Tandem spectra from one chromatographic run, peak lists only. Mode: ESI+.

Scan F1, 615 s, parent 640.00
119.0861:999
91.0550:593
117.0705:156
120.0893:97
240.2691:47
92.0583:43
103.0549:24

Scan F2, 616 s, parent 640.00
119.0861:999
91.0550:502
117.0705:159
120.0893:96
240.2691:42
92.0583:38
103.0549:26

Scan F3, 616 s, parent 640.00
119.0861:999
91.0550:489
117.0705:165
120.0893:97
240.2690:46
92.0582:34
103.0549:25

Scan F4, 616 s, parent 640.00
119.0860:999
91.0550:510
117.0705:165
120.0893:98
240.2690:44
92.0582:38
103.0549:25

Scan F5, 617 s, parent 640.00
119.0861:999
91.0550:539
117.0705:163
120.0893:100
240.2690:45
92.0583:42
103.0549:23

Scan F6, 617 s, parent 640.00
119.0861:999
91.0550:599
117.0705:159
120.0893:98
240.2690:43
92.0583:42
103.0549:24

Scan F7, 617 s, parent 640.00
119.0861:999
91.0550:662
117.0705:155
120.0894:97
92.0583:46
240.2691:42
103.0549:25

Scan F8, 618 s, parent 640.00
119.0861:999
91.0550:657
117.0705:141
120.0893:94
92.0583:50
240.2690:40
103.0549:22

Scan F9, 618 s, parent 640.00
119.0861:999
91.0550:504
117.0705:111
120.0893:97
92.0583:38
240.2690:35
360.3631:21
104.0629:21
103.0549:20

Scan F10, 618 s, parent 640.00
119.0860:999
91.0550:403
120.0892:100
117.0705:99
240.2690:30
92.0582:29
360.3632:24
104.0628:23

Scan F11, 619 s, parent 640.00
119.0860:999
91.0549:364
120.0892:101
117.0705:92
240.2689:28
92.0582:27
360.3630:23
104.0628:22

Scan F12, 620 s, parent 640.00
119.0860:999
91.0549:364
120.0892:100
117.0705:90
240.2689:27
92.0582:26
104.0627:25

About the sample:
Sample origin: Ovis aries
Acquired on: SYNAPT G2 HDMS (Waters)
Preparation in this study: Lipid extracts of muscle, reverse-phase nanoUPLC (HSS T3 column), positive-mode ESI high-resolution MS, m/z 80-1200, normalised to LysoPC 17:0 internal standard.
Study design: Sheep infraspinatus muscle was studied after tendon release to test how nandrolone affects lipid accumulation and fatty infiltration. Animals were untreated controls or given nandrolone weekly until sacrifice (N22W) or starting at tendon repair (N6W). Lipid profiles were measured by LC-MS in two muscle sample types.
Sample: material: infraspinatus muscle; method: nanoUPLC reverse phase, positive ESI, Synapt G2 HDMS; treatment: nandrolone weekly until sacrifice (22 weeks)
Study: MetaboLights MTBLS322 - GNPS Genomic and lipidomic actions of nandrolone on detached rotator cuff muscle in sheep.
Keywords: Ovis aries
